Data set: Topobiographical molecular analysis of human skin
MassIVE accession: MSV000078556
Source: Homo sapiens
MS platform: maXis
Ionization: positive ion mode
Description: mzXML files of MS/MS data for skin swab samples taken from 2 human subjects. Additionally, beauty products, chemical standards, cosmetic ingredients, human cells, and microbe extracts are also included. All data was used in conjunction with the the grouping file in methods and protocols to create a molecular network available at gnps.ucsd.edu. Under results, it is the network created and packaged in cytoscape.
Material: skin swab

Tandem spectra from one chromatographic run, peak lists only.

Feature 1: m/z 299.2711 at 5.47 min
#m/z,相対強度
297.153,0.067
284.294,1.000
275.258,0.117
266.283,0.088
263.235,0.072
261.223,0.076
257.247,0.537
253.252,0.072
239.239,0.083
165.127,0.071
151.112,0.064
137.093,0.074
133.101,0.088
111.116,0.062

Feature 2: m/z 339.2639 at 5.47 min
#m/z,相対強度
337.244,0.048
337.105,1.000
285.178,0.038
279.236,0.048
279.196,0.046
255.999,0.042
253.111,0.082
207.083,0.048
199.149,0.036
179.104,0.048
167.042,0.046
143.983,0.036
115.053,0.036
105.069,0.046

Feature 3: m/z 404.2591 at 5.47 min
#m/z,相対強度
323.166,0.094
245.140,0.128
238.152,0.145
237.150,0.911
201.147,0.068
192.108,0.202
191.106,1.000
173.094,0.113
161.097,0.125
136.084,0.128
135.080,0.251
107.049,0.247
103.077,0.064
91.055,0.089

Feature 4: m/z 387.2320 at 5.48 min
#m/z,相対強度
379.214,0.079
371.243,0.076
369.270,0.084
253.081,0.079
238.151,0.125
237.149,0.462
227.132,0.084
226.064,0.073
192.112,0.133
191.106,1.000
173.095,0.090
135.081,0.144
117.069,0.090
107.051,0.101

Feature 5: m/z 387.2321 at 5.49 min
#m/z,相対強度
369.276,0.155
238.150,0.145
237.149,0.587
201.146,0.083
193.111,0.070
192.110,0.250
191.106,1.000
173.096,0.334
163.079,0.050
159.077,0.125
149.022,0.066
147.082,0.111
135.081,0.145
119.086,0.074

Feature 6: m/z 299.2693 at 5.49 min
#m/z,相対強度
284.292,0.354
275.256,0.198
266.285,0.144
259.263,0.101
258.276,0.101
257.287,0.109
257.247,1.000
239.236,0.136
221.227,0.121
187.170,0.140
167.109,0.101
165.172,0.125
117.088,0.152
99.090,0.156

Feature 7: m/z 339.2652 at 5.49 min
#m/z,相対強度
337.281,0.063
337.236,0.069
337.171,0.050
337.105,1.000
322.305,0.037
253.117,0.050
229.117,0.071
212.085,0.063
201.163,0.050
190.028,0.056
174.966,0.056
168.996,0.053
165.154,0.058
105.030,0.053

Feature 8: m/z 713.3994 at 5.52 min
#m/z,相対強度
711.427,0.711
639.427,0.632
633.384,0.605
443.166,0.921
441.204,1.000
409.265,0.632
349.215,0.579
341.236,0.658
273.174,0.684
225.061,0.579
183.155,0.711
161.099,0.658
111.079,0.579
105.069,0.579

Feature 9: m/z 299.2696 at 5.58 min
#m/z,相対強度
282.275,0.112
275.258,0.209
263.232,0.139
257.246,1.000
253.253,0.106
245.223,0.109
239.236,0.148
219.206,0.112
195.177,0.118
177.161,0.106
163.155,0.118
141.129,0.118
107.083,0.112
95.085,0.121

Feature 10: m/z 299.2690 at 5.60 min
#m/z,相対強度
297.295,0.195
281.248,0.110
275.259,0.216
263.236,0.127
258.249,0.360
257.247,1.000
253.254,0.110
245.222,0.113
239.237,0.154
155.142,0.164
145.123,0.140
123.113,0.137
121.102,0.144
95.085,0.154

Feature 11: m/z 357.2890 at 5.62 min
#m/z,相対強度
340.244,0.115
339.268,0.137
228.234,0.151
192.108,0.091
191.106,1.000
163.074,0.176
161.096,0.212
147.077,0.726
133.101,0.099
130.071,0.099
130.050,0.947
129.065,0.332
105.034,0.161
101.070,0.120

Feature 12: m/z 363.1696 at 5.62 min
#m/z,相対強度
361.255,0.621
341.133,0.892
253.122,0.567
237.186,0.594
213.158,0.649
194.114,0.567
192.105,1.000
185.051,0.649
179.144,0.567
164.075,0.567
163.075,0.919
155.139,0.567
149.027,0.621
105.031,0.567

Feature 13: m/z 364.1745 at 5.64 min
#m/z,相対強度
362.205,0.415
361.235,0.463
341.127,1.000
327.167,0.463
323.266,0.463
149.020,0.488
141.054,0.634
137.099,0.561
105.036,0.488

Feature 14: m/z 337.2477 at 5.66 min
#m/z,相対強度
335.222,0.815
333.930,0.889
285.235,0.815
257.255,0.556
235.081,0.778
201.000,0.704
191.105,0.926
189.171,0.704
159.034,1.000
133.067,0.740
128.953,0.815
116.064,0.815
105.071,0.704
105.034,0.704

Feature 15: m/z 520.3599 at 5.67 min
#m/z,相対強度
503.342,0.328
502.322,0.279
502.107,0.197
498.488,0.361
251.153,0.197
222.136,0.197
184.074,1.000
173.078,0.230
164.080,0.484
163.075,0.336
125.001,0.869
119.081,0.205
109.099,0.197
104.106,0.435

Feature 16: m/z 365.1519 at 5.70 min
#m/z,相対強度
363.222,0.613
363.160,1.000
347.219,0.452
331.203,0.645
318.927,0.677
315.068,0.613
285.286,0.677
236.140,0.806
210.934,0.613
188.123,0.613
188.098,0.613
162.135,0.613
135.081,0.677
123.082,0.645

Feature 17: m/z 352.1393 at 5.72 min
#m/z,相対強度
350.196,0.475
335.312,1.000
321.663,0.500
308.137,0.500
307.129,0.550
296.291,0.600
261.224,0.575
219.179,0.500
195.121,0.975
193.138,0.550
193.088,0.500
169.125,0.500
168.983,0.525

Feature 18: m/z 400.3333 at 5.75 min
#m/z,相対強度
383.292,0.280
340.304,0.058
324.200,0.042
297.297,0.303
296.294,1.000
294.086,0.052
272.168,0.060
209.116,0.046
186.143,0.042
159.076,0.230
115.086,0.042
113.069,0.040
109.103,0.050
95.088,0.042

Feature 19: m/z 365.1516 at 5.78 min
#m/z,相対強度
363.246,0.413
363.159,1.000
355.218,0.349
315.196,0.302
306.670,0.397
289.113,0.397
273.134,0.365
202.109,0.365
195.127,0.318
175.019,0.318
164.083,0.429
151.112,0.333
141.092,0.333
123.008,0.302

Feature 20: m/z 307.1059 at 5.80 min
#m/z,相対強度
305.241,0.067
292.197,0.152
291.196,1.000
273.182,0.110
263.201,0.194
245.191,0.098
219.174,0.067
165.092,0.157
163.074,0.275
153.090,0.160
151.107,0.093
147.116,0.084
109.103,0.065
107.069,0.079

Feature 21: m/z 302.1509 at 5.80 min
#m/z,相対強度
287.182,0.072
285.282,0.122
279.146,0.062
259.258,0.056
258.253,0.072
173.162,0.062
165.167,0.079
165.079,0.046
164.077,0.188
163.076,1.000
105.033,0.497
97.965,0.069

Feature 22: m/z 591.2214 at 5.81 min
#m/z,相対強度
514.248,0.052
379.303,0.046
325.113,0.100
313.272,0.048
308.100,0.138
307.095,1.000
293.943,0.046
293.199,0.048
258.052,0.048
221.085,0.050
178.030,0.050
169.123,0.050
145.071,0.056
105.032,0.052

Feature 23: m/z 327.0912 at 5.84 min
#m/z,相対強度
311.318,0.177
310.309,0.991
307.264,0.141
304.298,0.173
303.288,0.173
293.222,0.186
286.279,0.291
285.281,1.000
268.266,0.182
267.270,0.200
265.251,0.141
175.153,0.109
171.145,0.109
137.132,0.118

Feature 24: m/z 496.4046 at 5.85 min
#m/z,相対強度
488.874,0.175
487.872,0.578
479.330,0.331
478.338,0.208
444.326,0.195
443.849,0.208
416.385,0.162
413.329,0.175
386.746,0.156
358.331,0.182
325.167,0.156
312.325,0.162
184.073,1.000
104.107,0.909

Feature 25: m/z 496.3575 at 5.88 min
#m/z,相対強度
494.840,0.247
487.320,0.218
386.035,0.228
368.794,0.277
367.798,0.228
357.293,0.257
349.163,0.218
291.206,0.218
231.120,0.238
227.135,0.228
184.075,1.000
125.000,0.614
109.099,0.218
104.107,0.832

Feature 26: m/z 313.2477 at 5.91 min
#m/z,相対強度
300.159,0.185
296.286,0.185
280.248,0.223
232.058,0.200
189.117,0.177
171.101,0.200
167.071,0.185
149.139,0.177
149.059,1.000
119.086,0.331
109.101,0.200
106.087,0.223
105.034,0.408
91.052,0.200

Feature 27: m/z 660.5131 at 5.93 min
#m/z,相対強度
644.460,0.296
643.464,0.591
514.568,0.330
479.233,0.318
441.260,0.284
365.133,1.000
352.074,0.284
342.202,0.261
319.191,0.330
223.183,0.273
143.100,0.273
141.168,0.318
132.975,0.296
125.094,0.261

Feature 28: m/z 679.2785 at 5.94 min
#m/z,相対強度
677.363,0.085
632.964,0.081
366.136,0.173
365.136,1.000
338.108,0.276
337.104,0.777
335.203,0.106
301.176,0.085
211.142,0.074
210.992,0.113
198.026,0.074
165.980,0.074
163.070,0.078
105.034,0.113

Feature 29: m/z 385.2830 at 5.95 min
#m/z,相対強度
365.165,0.081
352.697,0.089
229.018,0.085
207.999,0.078
196.094,1.000
169.079,0.078
156.087,0.078
151.112,0.104
147.074,0.148
138.088,0.370
133.083,0.089
131.088,0.137
130.046,0.078
127.112,0.081

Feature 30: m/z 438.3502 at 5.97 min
#m/z,相対強度
423.324,0.116
422.310,0.341
421.306,0.876
394.317,0.116
377.314,0.167
375.300,0.102
263.237,0.231
245.225,0.253
159.078,1.000
155.142,0.121
115.087,0.180
114.074,0.140
113.071,0.159
107.086,0.118

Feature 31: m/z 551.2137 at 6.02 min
#m/z,相対強度
549.380,0.133
549.347,0.098
548.288,0.112
544.902,0.115
528.996,0.112
526.986,0.140
519.029,0.101
459.103,0.084
385.127,0.178
349.241,0.091
341.105,0.133
193.086,0.388
149.060,1.000
105.033,0.367

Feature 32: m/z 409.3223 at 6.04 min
#m/z,相対強度
393.308,0.195
392.281,0.263
391.298,0.195
364.310,0.105
263.234,0.376
245.228,0.102
175.107,0.376
148.078,0.158
147.076,0.756
131.053,0.162
130.049,1.000
129.101,0.139
129.066,0.481
112.076,0.173

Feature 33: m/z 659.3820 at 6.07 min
#m/z,相対強度
659.389,0.109
387.239,0.081
366.143,0.155
365.134,1.000
317.213,0.081
311.065,0.085
277.220,0.089
253.201,0.097
232.064,0.081
228.104,0.085
215.156,0.089
210.118,0.085
197.089,0.081
123.079,0.097

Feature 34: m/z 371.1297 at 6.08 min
#m/z,相対強度
369.353,0.081
369.120,0.064
368.149,0.088
311.090,0.062
309.092,0.107
295.052,0.062
283.263,0.245
262.998,0.107
164.079,0.278
163.076,1.000
148.060,0.097
123.125,0.081
109.101,0.064
105.033,0.744

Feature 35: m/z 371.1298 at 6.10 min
#m/z,相対強度
369.145,0.087
369.109,0.195
321.232,0.105
310.315,0.078
309.097,0.156
284.261,0.087
283.262,0.162
273.022,0.087
204.974,0.081
191.107,0.132
164.077,0.233
163.075,1.000
116.980,0.126
105.033,0.874

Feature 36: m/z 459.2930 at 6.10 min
#m/z,相対強度
414.070,0.128
338.044,0.098
323.162,0.151
309.205,0.121
253.143,0.140
235.129,0.135
192.110,0.168
191.107,1.000
189.095,0.105
173.099,0.149
163.074,0.217
135.081,0.301
107.049,0.172
105.033,0.170

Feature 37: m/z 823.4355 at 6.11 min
#m/z,相対強度
526.055,0.068
484.263,0.068
483.255,0.118
482.259,0.289
481.257,1.000
465.082,0.080
393.737,0.080
366.143,0.145
365.136,0.487
243.095,0.100
230.130,0.068
181.118,0.077
163.154,0.065
142.079,0.065

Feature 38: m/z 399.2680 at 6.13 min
#m/z,相対強度
381.280,0.081
379.690,0.084
305.101,0.081
299.160,0.714
283.277,0.077
252.238,0.077
243.100,0.077
199.072,1.000
163.075,0.505
143.009,0.077
135.116,0.077
130.053,0.108
129.064,0.131
105.034,0.145

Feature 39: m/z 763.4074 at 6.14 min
#m/z,相対強度
761.464,0.043
437.096,0.047
435.093,0.054
423.237,0.046
422.235,0.206
421.233,1.000
366.140,0.054
365.137,0.136
321.148,0.060
221.053,0.055
163.074,0.055
147.980,0.054
146.979,0.058
105.035,0.066

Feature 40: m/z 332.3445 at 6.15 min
#m/z,相対強度
311.055,0.286
261.831,0.314
257.248,0.557
240.269,1.000
219.969,0.286
172.119,0.314
149.060,0.557
137.129,0.271
136.074,0.286
125.096,0.314
91.053,0.729

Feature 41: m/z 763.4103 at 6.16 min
#m/z,相対強度
760.429,0.089
748.437,0.126
422.240,0.183
421.231,1.000
419.292,0.089
367.139,0.094
366.135,0.260
365.221,0.085
365.133,0.398
321.139,0.085
185.021,0.106
163.076,0.126
155.072,0.089
146.980,0.150

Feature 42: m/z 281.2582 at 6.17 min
#m/z,相対強度
263.239,1.000
246.228,0.451
245.224,0.792
235.246,0.415
221.228,0.512
193.158,0.451
181.161,0.329
179.139,0.512
165.130,0.598
151.109,0.329
147.117,0.463
140.022,0.329
133.101,0.390
119.084,0.805

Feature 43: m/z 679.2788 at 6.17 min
#m/z,相対強度
673.095,0.106
659.414,0.090
635.291,0.094
587.304,0.090
367.139,0.153
366.139,0.329
365.229,0.118
365.138,1.000
338.105,0.184
337.103,0.529
287.145,0.094
261.105,0.086
119.084,0.110
109.066,0.094

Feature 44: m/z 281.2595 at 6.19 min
#m/z,相対強度
265.249,0.315
263.239,0.630
245.227,0.534
229.090,0.315
221.228,0.356
179.176,0.562
165.125,1.000
161.131,0.671
155.146,0.301
139.106,0.301
137.097,0.301
121.098,0.329
95.086,0.370
94.043,0.315

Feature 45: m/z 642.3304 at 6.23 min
#m/z,相対強度
633.967,0.083
343.212,0.112
335.126,0.913
315.151,0.102
314.145,0.532
313.143,1.000
240.066,0.070
239.072,0.148
206.091,0.121
205.087,0.464
149.060,0.075
149.023,0.320
119.081,0.073
91.053,0.214

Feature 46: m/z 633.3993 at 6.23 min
#m/z,相対強度
608.907,0.097
478.338,0.082
342.048,0.082
337.201,0.133
336.126,0.233
335.126,1.000
321.237,0.201
320.252,0.111
319.234,0.090
317.172,0.093
265.144,0.079
221.147,0.082
191.071,0.086
166.029,0.079

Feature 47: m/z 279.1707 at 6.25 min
#m/z,相対強度
263.201,0.072
246.235,0.075
195.180,0.069
181.156,0.069
169.138,0.069
167.035,0.141
163.152,0.081
150.027,0.157
149.023,1.000
147.118,0.103
133.097,0.063
121.028,0.107
94.038,0.069
93.034,0.072

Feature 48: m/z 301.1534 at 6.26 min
#m/z,相対強度
286.293,0.631
285.276,1.000
283.262,0.431
258.252,0.431
257.247,0.585
246.079,0.339
245.096,0.446
245.072,0.785
220.199,0.400
189.171,0.339
177.170,0.354
141.163,0.631
135.081,0.339
103.076,0.416

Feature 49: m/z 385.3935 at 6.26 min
#m/z,相対強度
383.332,0.095
361.231,0.095
346.815,0.091
325.327,0.401
324.327,1.000
298.274,0.087
297.910,0.091
239.238,0.211
211.110,0.165
195.129,0.087
179.964,0.091
147.076,0.095
130.048,0.178
129.065,0.145

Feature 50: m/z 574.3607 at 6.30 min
#m/z,相対強度
572.396,0.057
567.927,0.062
559.372,0.064
454.450,0.059
301.142,0.382
280.165,0.132
279.161,0.701
206.091,0.158
205.116,0.055
205.086,0.415
150.028,0.090
149.023,1.000
137.097,0.057
121.027,0.083

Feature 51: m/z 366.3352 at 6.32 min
#m/z,相対強度
351.302,0.318
349.298,0.546
324.326,1.000
289.255,0.318
285.268,0.424
269.068,0.303
258.995,0.303
243.219,0.318
221.049,0.439
195.122,0.530
177.108,0.318
133.090,0.333
105.032,0.333
99.090,0.379

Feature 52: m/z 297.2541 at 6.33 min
#m/z,相対強度
280.235,0.184
279.232,0.476
277.217,0.240
275.258,0.170
258.252,0.274
257.248,1.000
251.234,0.281
239.234,0.191
169.122,0.545
165.127,0.177
155.142,0.191
127.110,0.132
123.115,0.250
109.099,0.226

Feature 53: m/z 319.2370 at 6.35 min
#m/z,相対強度
317.210,1.000
274.110,0.576
262.057,0.606
219.176,0.879
202.081,0.667
192.972,0.667
156.062,0.697
111.114,0.728

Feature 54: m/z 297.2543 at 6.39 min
#m/z,相対強度
279.230,0.175
275.256,0.082
258.253,0.149
257.248,0.453
252.241,0.108
251.236,0.804
239.239,0.100
233.226,0.086
184.142,0.151
183.138,1.000
170.164,0.074
169.159,0.345
151.149,0.101
141.128,0.170

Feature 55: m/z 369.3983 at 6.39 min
#m/z,相対強度
355.128,0.096
355.072,0.091
345.238,0.105
327.196,0.247
325.326,0.132
324.326,1.000
277.259,0.096
235.167,0.123
227.129,0.164
159.112,0.119
147.118,0.114
137.125,0.091
133.088,0.110
107.074,0.100

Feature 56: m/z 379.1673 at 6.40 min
#m/z,相対強度
377.262,0.470
359.257,0.530
339.160,0.588
337.098,1.000
336.186,0.559
320.224,0.676
265.097,0.588
249.253,0.559
237.146,0.588
232.067,0.618
229.151,0.559
195.131,0.735
131.086,0.530
125.094,0.559

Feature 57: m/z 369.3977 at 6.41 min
#m/z,相対強度
367.141,0.171
348.194,0.143
345.211,0.118
327.195,0.131
326.338,0.110
325.321,0.204
324.326,1.000
282.281,0.094
255.145,0.106
227.126,0.273
183.109,0.102
151.149,0.110
141.109,0.102
115.088,0.171

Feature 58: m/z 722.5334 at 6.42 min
#m/z,相対強度
706.479,0.653
705.478,0.694
641.356,0.530
565.411,0.510
413.281,0.530
379.147,1.000
375.182,0.510
365.140,0.510
239.082,0.551
231.196,0.592
165.093,0.817
160.109,0.571
121.067,0.510
105.038,0.510

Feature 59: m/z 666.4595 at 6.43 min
#m/z,相対強度
664.457,0.104
659.956,0.110
471.091,0.064
430.068,0.070
401.026,0.067
279.239,0.064
277.144,0.072
245.155,0.067
185.076,0.229
184.073,1.000
163.012,0.070
150.099,0.072
124.998,0.200
104.108,0.064

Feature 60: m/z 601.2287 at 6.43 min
#m/z,相対強度
594.903,0.793
593.934,0.827
481.801,0.827
341.096,1.000
320.221,0.965
301.138,0.724
287.165,0.793
283.153,0.793
260.181,0.724
227.097,0.759
221.141,0.724
213.137,0.724
149.057,0.827
105.031,0.724

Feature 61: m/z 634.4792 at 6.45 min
#m/z,相対強度
618.430,0.777
617.424,1.000
472.353,0.262
343.181,0.311
340.160,0.272
339.157,0.418
337.101,0.262
335.254,0.573
317.246,0.340
309.185,0.272
291.234,0.253
265.161,0.301
261.150,0.243
184.079,0.243

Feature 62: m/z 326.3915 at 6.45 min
#m/z,相対強度
317.320,0.203
303.290,0.293
301.069,0.171
287.287,0.171
285.278,1.000
267.266,0.268
265.242,0.171
247.236,0.187
237.882,0.187
139.050,0.171
114.140,0.171
109.099,0.179
97.065,0.244
95.086,0.195

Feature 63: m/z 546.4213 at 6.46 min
#m/z,相対強度
543.323,0.123
531.373,0.138
530.370,0.384
529.371,1.000
529.299,0.120
467.316,0.105
451.318,0.120
403.234,0.561
359.205,0.123
291.228,0.279
211.133,0.138
177.111,0.192
133.086,0.315
121.065,0.149

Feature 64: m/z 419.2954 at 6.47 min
#m/z,相対強度
227.126,0.291
221.116,0.279
214.047,0.233
198.944,0.291
193.041,0.256
181.126,0.267
165.052,0.267
164.080,0.256
163.076,1.000
155.102,0.360
134.087,0.279
133.083,0.465
106.035,0.256
105.033,0.407

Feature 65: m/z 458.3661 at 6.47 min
#m/z,相対強度
441.322,0.582
397.294,0.114
369.159,0.339
364.309,0.111
363.309,0.350
316.218,0.164
316.185,0.279
315.178,1.000
291.233,0.182
209.115,0.189
177.111,0.318
154.932,0.114
133.088,0.157
121.063,0.254

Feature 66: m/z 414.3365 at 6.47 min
#m/z,相対強度
397.293,0.301
369.159,0.067
351.149,0.084
311.290,0.063
291.235,0.092
272.156,0.207
271.153,1.000
216.164,0.063
209.116,0.075
177.111,0.094
166.093,0.067
165.091,0.099
155.114,0.067
133.085,0.099

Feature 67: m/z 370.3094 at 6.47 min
#m/z,相対強度
345.214,0.052
324.325,0.187
236.883,0.052
228.133,0.234
227.127,1.000
227.064,0.057
165.090,0.079
163.152,0.067
139.071,0.062
134.045,0.054
127.148,0.084
122.099,0.049
121.063,0.118
95.084,0.049

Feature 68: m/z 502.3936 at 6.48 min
#m/z,相対強度
486.350,0.260
485.346,1.000
436.125,0.088
361.211,0.107
360.210,0.147
359.205,0.709
335.264,0.099
291.227,0.144
289.261,0.102
221.137,0.090
177.114,0.169
165.091,0.181
133.086,0.277
121.067,0.090

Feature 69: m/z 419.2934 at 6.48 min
#m/z,相対強度
394.215,0.298
377.109,0.321
341.276,0.238
338.977,0.274
293.129,0.238
281.907,0.226
273.171,0.226
263.075,0.250
201.979,0.226
182.083,0.262
164.075,0.262
163.075,1.000
105.033,0.953
103.126,0.298

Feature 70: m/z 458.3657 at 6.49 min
#m/z,相対強度
456.333,0.091
442.315,0.268
441.321,0.657
369.156,0.097
363.310,0.140
351.134,0.106
316.183,0.158
315.179,1.000
291.230,0.192
271.154,0.097
221.137,0.097
165.088,0.164
133.085,0.149
121.063,0.103

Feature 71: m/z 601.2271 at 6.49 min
#m/z,相対強度
599.357,1.000
597.675,0.551
596.393,0.470
505.787,0.470
221.139,0.470
210.112,0.470
183.211,0.714
177.119,0.470
163.072,0.531
157.069,0.490
151.063,0.653
143.083,0.531
136.924,0.571
133.084,0.531

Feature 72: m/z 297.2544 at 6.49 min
#m/z,相対強度
280.237,0.144
279.233,0.388
275.261,0.159
261.221,0.239
257.246,0.630
243.210,0.232
234.230,0.422
233.225,1.000
167.141,0.333
151.146,0.248
149.132,0.358
135.117,0.254
121.101,0.220
95.086,0.153

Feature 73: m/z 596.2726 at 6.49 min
#m/z,相対強度
400.152,0.088
399.145,0.119
342.103,0.080
341.101,0.320
221.144,0.075
221.117,0.194
194.087,0.101
193.085,0.248
191.107,0.093
164.077,0.137
163.075,1.000
150.065,0.075
149.058,0.501
105.033,0.341

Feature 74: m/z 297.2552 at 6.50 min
#m/z,相対強度
279.229,0.255
262.225,0.138
261.222,0.200
258.251,0.156
257.248,1.000
239.234,0.135
234.231,0.164
233.224,0.793
177.166,0.142
163.142,0.127
139.075,0.127
135.117,0.215
123.117,0.200
109.101,0.124

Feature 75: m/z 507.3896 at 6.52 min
#m/z,相対強度
505.862,0.454
504.326,0.186
501.835,0.180
501.331,0.366
499.859,0.180
499.356,0.397
498.853,1.000
429.315,0.273
420.804,0.180
414.767,0.217
377.209,0.175
342.758,0.206
232.131,0.247
109.099,0.201

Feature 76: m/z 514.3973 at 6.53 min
#m/z,相対強度
512.315,0.376
509.339,0.247
508.842,0.337
508.346,0.505
507.373,0.247
506.864,0.337
506.366,0.634
505.865,1.000
496.739,0.277
415.258,0.287
386.789,0.307
331.055,0.238
212.157,0.277
177.108,0.238

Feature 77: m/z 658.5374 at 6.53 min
#m/z,相対強度
656.492,0.575
641.494,1.000
639.464,0.363
461.278,0.275
458.021,0.275
422.347,0.287
399.240,0.275
395.233,0.275
383.126,0.275
295.219,0.275
207.051,0.275
155.107,0.287
133.084,0.587
125.096,0.262

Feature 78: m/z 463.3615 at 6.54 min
#m/z,相対強度
461.835,0.283
461.290,0.324
457.306,0.353
456.337,0.152
455.835,0.389
455.329,0.799
454.828,1.000
446.330,0.156
373.213,0.217
370.741,0.353
362.226,0.156
265.167,0.213
257.248,0.193
133.085,0.336

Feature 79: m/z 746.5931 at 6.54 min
#m/z,相対強度
744.533,1.000
730.529,0.568
729.530,0.419
610.311,0.311
603.136,0.311
547.331,0.446
484.372,0.406
483.364,0.568
447.189,0.284
267.127,0.297
183.104,0.338
177.113,0.297
133.083,0.513
89.062,0.324

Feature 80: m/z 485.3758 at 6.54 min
#m/z,相対強度
483.851,0.451
483.407,0.396
482.849,0.396
482.402,1.000
479.318,0.692
476.840,0.374
465.385,0.759
445.237,0.308
442.194,0.308
407.338,0.759
392.747,0.516
177.111,0.363
163.083,0.308
133.085,0.506

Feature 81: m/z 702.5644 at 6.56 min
#m/z,相対強度
686.517,0.261
685.505,1.000
643.753,0.235
499.900,0.270
415.268,0.313
397.239,0.304
337.281,0.209
221.137,0.496
208.154,0.244
177.109,0.696
163.073,0.435
160.099,0.226
143.111,0.217
133.088,0.461

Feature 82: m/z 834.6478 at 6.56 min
#m/z,相対強度
830.809,0.371
826.059,0.355
817.591,1.000
668.971,0.355
635.385,0.371
531.250,0.565
396.321,0.403
353.220,0.355
323.216,0.500
283.113,0.387
265.169,0.355
229.138,0.355
133.085,0.387
127.146,0.339

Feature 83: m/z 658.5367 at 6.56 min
#m/z,相対強度
642.489,0.716
641.486,1.000
623.416,0.329
621.447,0.295
482.392,0.318
459.291,0.364
453.332,0.375
384.989,0.284
383.122,0.284
227.125,0.352
221.133,0.386
179.132,0.273
137.129,0.273
133.085,0.750

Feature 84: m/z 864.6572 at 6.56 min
#m/z,相対強度
862.622,1.000
848.581,0.750
705.366,0.785
408.353,0.821
294.172,0.893
289.180,1.000
277.193,0.714
267.059,0.714
265.946,0.714
265.152,0.857
256.210,0.750
241.109,0.785
222.141,0.857
133.088,0.714

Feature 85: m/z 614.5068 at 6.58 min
#m/z,相対強度
612.466,0.182
599.446,0.137
598.458,0.500
597.456,1.000
596.451,0.106
582.871,0.120
415.251,0.110
337.104,0.247
315.287,0.099
271.256,0.127
221.140,0.154
177.111,0.120
133.084,0.185
117.088,0.106

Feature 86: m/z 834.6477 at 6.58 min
#m/z,相対強度
831.490,0.582
818.585,0.582
817.581,1.000
768.317,0.535
719.434,0.558
635.390,0.512
617.878,0.535
526.365,0.512
472.110,0.512
446.332,0.512
181.193,0.512
177.114,0.651
155.082,0.488
143.083,0.488

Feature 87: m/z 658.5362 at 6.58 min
#m/z,相対強度
656.508,0.248
641.485,1.000
482.381,0.239
481.282,0.212
469.409,0.257
353.214,0.486
331.214,0.248
253.009,0.212
203.153,0.221
177.115,0.398
149.134,0.398
147.116,0.354
105.073,0.203
93.068,0.203

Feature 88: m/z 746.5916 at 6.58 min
#m/z,相対強度
730.535,0.533
729.537,0.575
484.374,0.346
483.366,1.000
472.300,0.107
436.229,0.121
315.286,0.131
265.167,0.173
250.123,0.112
204.095,0.107
177.111,0.103
175.093,0.107
133.084,0.150
125.099,0.136

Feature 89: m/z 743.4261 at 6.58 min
#m/z,相対強度
741.484,0.085
739.512,0.101
731.549,0.101
730.534,0.190
729.535,0.250
725.387,0.142
609.353,0.079
485.374,0.161
484.371,0.411
483.367,1.000
423.181,0.076
315.287,0.073
133.087,0.133
125.093,0.089

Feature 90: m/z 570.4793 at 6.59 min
#m/z,相対強度
568.430,0.136
554.440,0.322
553.431,1.000
480.820,0.233
372.234,0.144
371.223,0.360
315.291,0.131
265.165,0.127
243.156,0.165
239.148,0.123
221.142,0.364
177.111,0.161
133.087,0.199
113.131,0.161

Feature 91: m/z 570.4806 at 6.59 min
#m/z,相対強度
554.435,0.285
553.431,1.000
551.417,0.115
372.233,0.120
371.226,0.271
315.286,0.098
309.192,0.151
283.167,0.092
271.260,0.103
221.139,0.366
179.129,0.075
177.113,0.212
141.165,0.081
133.085,0.316
